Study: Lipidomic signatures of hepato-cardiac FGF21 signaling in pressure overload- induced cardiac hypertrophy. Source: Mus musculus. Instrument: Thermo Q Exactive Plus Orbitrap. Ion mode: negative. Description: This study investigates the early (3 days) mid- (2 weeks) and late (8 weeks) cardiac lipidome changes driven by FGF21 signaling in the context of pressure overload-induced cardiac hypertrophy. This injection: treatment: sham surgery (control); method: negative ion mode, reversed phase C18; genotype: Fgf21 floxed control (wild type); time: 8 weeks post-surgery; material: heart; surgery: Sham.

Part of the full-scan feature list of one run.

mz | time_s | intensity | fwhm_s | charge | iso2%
204.8781 | 228 | 1.3e5 | 114 | - | -
854.5356 | 228 | 1.1e5 | 5 | 1 | -
209.8491 | 228 | 1.0e5 | 64 | - | -
303.8665 | 228 | 6.5e4 | 24 | - | -
249.8258 | 228 | 5.8e4 | 121 | - | -
176.8583 | 229 | 7.5e4 | 8 | - | -
177.8589 | 230 | 1.7e5 | 179 | - | -
638.4411 | 230 | 6.0e4 | 5 | - | -
793.5035 | 230 | 3.0e5 | 5 | 1 | 10
782.4775 | 231 | 1.0e5 | 5 | 1 | -
867.5195 | 232 | 3.0e5 | 5 | 1 | -
843.5193 | 233 | 1.7e5 | 5 | 1 | -
218.8773 | 233 | 1.4e5 | 11 | - | -
866.5567 | 233 | 6.9e4 | 8 | - | -
854.4992 | 233 | 1.3e5 | 5 | 1 | -
819.5194 | 234 | 2.0e5 | 5 | 1 | 14
905.5199 | 234 | 8.5e4 | 5 | - | -
804.5196 | 235 | 7.7e4 | 9 | 1 | -
176.8582 | 235 | 7.2e4 | 3 | - | -
346.1778 | 236 | 7.3e4 | 3 | - | -
564.3449 | 236 | 7.1e4 | 4 | - | -
338.8580 | 237 | 2.6e5 | 126 | - | -
764.4671 | 237 | 1.7e5 | 5 | 1 | -
242.8164 | 237 | 6.3e4 | 87 | - | -
880.5147 | 238 | 3.2e5 | 7 | - | -
210.8479 | 238 | 9.7e4 | 40 | - | -
846.5300 | 241 | 3.2e5 | 7 | 1 | 15
766.4828 | 241 | 9.0e4 | 4 | 1 | -
304.8660 | 242 | 1.2e5 | 122 | - | -
161.8928 | 243 | 3.9e5 | 22 | - | -
830.4993 | 246 | 1.3e5 | 10 | 1 | -
910.5831 | 248 | 1.9e5 | 12 | 1 | -
202.8623 | 248 | 6.2e4 | 23 | - | -
881.5198 | 248 | 2.5e5 | 5 | 1 | 19
855.5039 | 248 | 1.2e5 | 5 | - | -
182.8556 | 248 | 8.1e4 | 185 | - | -
869.5354 | 249 | 8.9e4 | 6 | 1 | -
176.8583 | 249 | 6.9e4 | 13 | - | -
184.8887 | 250 | 3.6e5 | 9 | - | -
230.9881 | 250 | 5.9e4 | 10 | - | -
817.5037 | 252 | 1.8e5 | 5 | 1 | -
218.8772 | 252 | 1.2e5 | 4 | - | -
241.8297 | 252 | 6.3e4 | 93 | - | -
690.4511 | 252 | 6.2e4 | 4 | - | -
856.5137 | 252 | 1.1e5 | 8 | - | -
758.4775 | 254 | 7.5e4 | 6 | 1 | -
204.9396 | 254 | 4.0e5 | 13 | - | -
333.8567 | 254 | 3.8e5 | 188 | - | -
808.4933 | 254 | 3.3e5 | 5 | 1 | 11
795.5194 | 254 | 9.1e4 | 5 | 1 | -
330.8576 | 256 | 3.5e5 | 126 | - | -
814.5046 | 256 | 8.6e4 | 5 | 1 | -
298.8674 | 257 | 9.2e4 | 98 | - | -
806.4991 | 257 | 6.3e4 | 9 | - | -
203.8774 | 260 | 8.2e4 | 133 | - | -
761.5460 | 260 | 7.6e4 | 5 | 1 | -
832.5145 | 260 | 5.9e4 | 7 | 1 | -
652.4568 | 262 | 2.6e5 | 7 | 1 | -
218.8772 | 262 | 1.5e5 | 17 | - | -
205.8770 | 262 | 1.3e5 | 160 | - | -
176.8582 | 263 | 7.2e4 | 9 | - | -
230.9872 | 263 | 5.9e4 | 14 | - | -
300.8657 | 263 | 5.8e4 | 95 | - | -
212.9101 | 265 | 1.2e5 | 97 | - | -
228.9051 | 265 | 8.7e4 | 38 | - | -
601.0306 | 265 | 6.9e4 | 28 | - | -
395.0153 | 265 | 6.2e4 | 36 | - | -
257.0050 | 265 | 6.1e4 | 79 | - | -
158.0810 | 266 | 3.6e5 | 87 | 1 | -
860.5458 | 266 | 2.4e5 | 7 | 1 | -
798.5300 | 266 | 1.9e5 | 13 | 1 | -
938.5930 | 266 | 1.0e5 | 5 | 1 | -
543.0466 | 266 | 5.9e4 | 16 | - | -
212.9973 | 266 | 5.9e4 | 37 | - | -
762.5091 | 267 | 5.8e4 | 17 | - | -
898.5618 | 269 | 2.7e5 | 6 | 1 | 16
178.8577 | 269 | 1.3e5 | 8 | - | -
376.8361 | 269 | 9.8e4 | 76 | - | -
894.5665 | 269 | 8.3e4 | 6 | - | -
719.5352 | 271 | 2.7e5 | 6 | 1 | -
218.8772 | 271 | 1.2e5 | 5 | - | -
244.8290 | 271 | 7.3e4 | 44 | - | -
874.5619 | 272 | 1.5e5 | 8 | 1 | -
834.5302 | 272 | 6.4e4 | 7 | - | -
230.9880 | 272 | 6.1e4 | 12 | - | -
178.8577 | 273 | 1.4e5 | 5 | - | -
245.0040 | 273 | 6.4e4 | 21 | - | -
795.5192 | 274 | 7.1e4 | 5 | 1 | -
309.1746 | 275 | 5.9e4 | 60 | - | -
210.8479 | 275 | 7.5e4 | 18 | - | -
243.9529 | 275 | 7.2e4 | 48 | - | -
212.9972 | 275 | 6.7e4 | 10 | - | -
743.4879 | 276 | 7.0e4 | 19 | - | -
176.8583 | 276 | 6.9e4 | 21 | - | -
769.5033 | 277 | 3.4e5 | 6 | 1 | -
821.5350 | 278 | 5.9e4 | 5 | - | -
856.5510 | 279 | 1.6e5 | 7 | 1 | -
230.9881 | 280 | 7.0e4 | 9 | - | -
451.0393 | 281 | 5.9e4 | 27 | - | -
907.5354 | 282 | 3.9e5 | 6 | 1 | 18
804.4983 | 282 | 1.1e5 | 6 | 1 | -
772.4935 | 283 | 2.6e5 | 6 | 1 | -
861.5936 | 283 | 8.8e4 | 16 | - | -
359.8461 | 283 | 1.1e5 | 15 | - | -
368.9997 | 283 | 6.9e4 | 44 | - | -
815.5622 | 283 | 6.0e4 | 16 | - | -
810.5092 | 284 | 3.4e5 | 6 | 1 | 15
178.8577 | 284 | 1.2e5 | 12 | - | -
226.9086 | 284 | 1.1e5 | 53 | - | -
749.5459 | 284 | 1.1e5 | 5 | - | -
962.5230 | 284 | 8.8e4 | 10 | - | -
858.5659 | 284 | 8.8e4 | 9 | - | -
996.4767 | 284 | 6.1e4 | 10 | - | -
860.5465 | 285 | 1.1e5 | 6 | 1 | -
230.9877 | 285 | 6.3e4 | 10 | - | -
778.5038 | 286 | 6.3e4 | 6 | - | -
806.4986 | 287 | 3.7e5 | 9 | 1 | 16
183.8551 | 287 | 5.8e4 | 45 | - | -
788.5241 | 287 | 1.0e5 | 12 | 1 | -
997.4753 | 287 | 9.6e4 | 11 | - | -
916.5333 | 287 | 6.4e4 | 7 | - | -
794.5352 | 287 | 6.1e4 | 7 | - | -
963.5259 | 287 | 5.9e4 | 9 | - | -
786.5090 | 288 | 1.1e5 | 6 | - | -
908.5824 | 289 | 2.5e5 | 6 | 1 | 24
212.9972 | 289 | 7.4e4 | 14 | - | -
244.9168 | 289 | 5.9e4 | 33 | - | -
998.4773 | 290 | 6.3e4 | 9 | - | -
832.5144 | 291 | 2.6e5 | 8 | - | -
178.8577 | 291 | 1.1e5 | 6 | - | -
403.0215 | 291 | 7.1e4 | 44 | - | -
763.6037 | 293 | 9.7e4 | 4 | - | -
742.6326 | 293 | 7.4e4 | 4 | - | -
653.0443 | 293 | 6.4e4 | 21 | - | -
341.8577 | 294 | 1.0e5 | 21 | - | -
341.0042 | 294 | 8.3e4 | 30 | - | -
675.0472 | 294 | 7.2e4 | 7 | - | -
176.9968 | 294 | 7.2e4 | 11 | - | -
593.0434 | 294 | 6.2e4 | 34 | - | -
163.9123 | 294 | 5.8e4 | 13 | - | -
158.8848 | 295 | 3.2e5 | 69 | - | -
746.6144 | 295 | 3.1e5 | 9 | 1 | -
942.5487 | 295 | 1.9e5 | 11 | - | -
736.4940 | 295 | 1.3e5 | 6 | 1 | -
351.0089 | 295 | 9.9e4 | 48 | - | -
152.9956 | 295 | 8.6e4 | 18 | - | -
433.0117 | 295 | 8.5e4 | 11 | - | -
429.0368 | 295 | 8.1e4 | 10 | - | -
248.9955 | 295 | 8.1e4 | 16 | - | -
353.0245 | 295 | 7.8e4 | 55 | - | -
174.9981 | 295 | 7.7e4 | 15 | - | -
485.0245 | 295 | 7.7e4 | 18 | - | -
501.0364 | 295 | 7.7e4 | 31 | - | -
449.0065 | 295 | 7.0e4 | 10 | - | -
319.0024 | 295 | 6.9e4 | 24 | - | -
377.0245 | 295 | 6.3e4 | 14 | - | -
315.0276 | 295 | 5.8e4 | 17 | - | -
575.0524 | 295 | 5.8e4 | 9 | - | -
828.5189 | 297 | 3.1e5 | 7 | 1 | -
989.5410 | 297 | 2.2e5 | 11 | 1 | -
154.9729 | 297 | 9.9e4 | 13 | - | -
235.1084 | 297 | 9.4e4 | 14 | - | -
469.0297 | 297 | 9.0e4 | 42 | - | -
212.9970 | 297 | 8.7e4 | 6 | - | -
519.0267 | 297 | 8.1e4 | 13 | - | -
174.8869 | 297 | 6.5e4 | 44 | - | -
365.0047 | 297 | 6.2e4 | 16 | - | -
641.0253 | 297 | 6.1e4 | 6 | - | -
891.5509 | 297 | 3.5e5 | 13 | 1 | 21
203.9401 | 297 | 3.1e5 | 26 | - | -
219.8780 | 297 | 2.7e5 | 240 | - | -
864.5321 | 297 | 2.4e5 | 10 | 1 | 38
246.9997 | 297 | 1.3e5 | 7 | - | -
233.9302 | 297 | 1.2e5 | 15 | - | -
355.0201 | 297 | 1.1e5 | 37 | - | -
1025.4933 | 297 | 1.1e5 | 11 | - | -
639.0655 | 297 | 9.5e4 | 5 | - | -
289.0116 | 297 | 9.1e4 | 24 | - | -
509.0243 | 297 | 9.0e4 | 11 | - | -
689.0622 | 297 | 8.6e4 | 4 | - | -
615.0464 | 297 | 8.3e4 | 20 | - | -
177.8878 | 297 | 8.1e4 | 14 | - | -
565.0488 | 297 | 7.4e4 | 37 | - | -
236.9952 | 297 | 7.0e4 | 76 | - | -
220.9837 | 297 | 6.9e4 | 34 | - | -
367.0198 | 297 | 6.8e4 | 9 | - | -
583.0398 | 297 | 6.7e4 | 34 | - | -
265.0106 | 297 | 6.3e4 | 76 | - | -
273.0168 | 298 | 1.1e5 | 21 | - | -
209.0033 | 298 | 9.9e4 | 19 | - | -
258.0075 | 298 | 9.3e4 | 8 | - | -
465.0179 | 298 | 9.1e4 | 35 | - | -
232.9294 | 298 | 8.9e4 | 9 | - | -
419.0329 | 298 | 8.8e4 | 43 | - | -
611.0339 | 298 | 8.8e4 | 28 | - | -
279.0062 | 298 | 8.2e4 | 13 | - | -
437.0232 | 298 | 8.2e4 | 27 | - | -
563.0330 | 298 | 7.3e4 | 24 | - | -
235.9304 | 298 | 7.1e4 | 12 | - | -
619.0215 | 298 | 7.0e4 | 11 | - | -
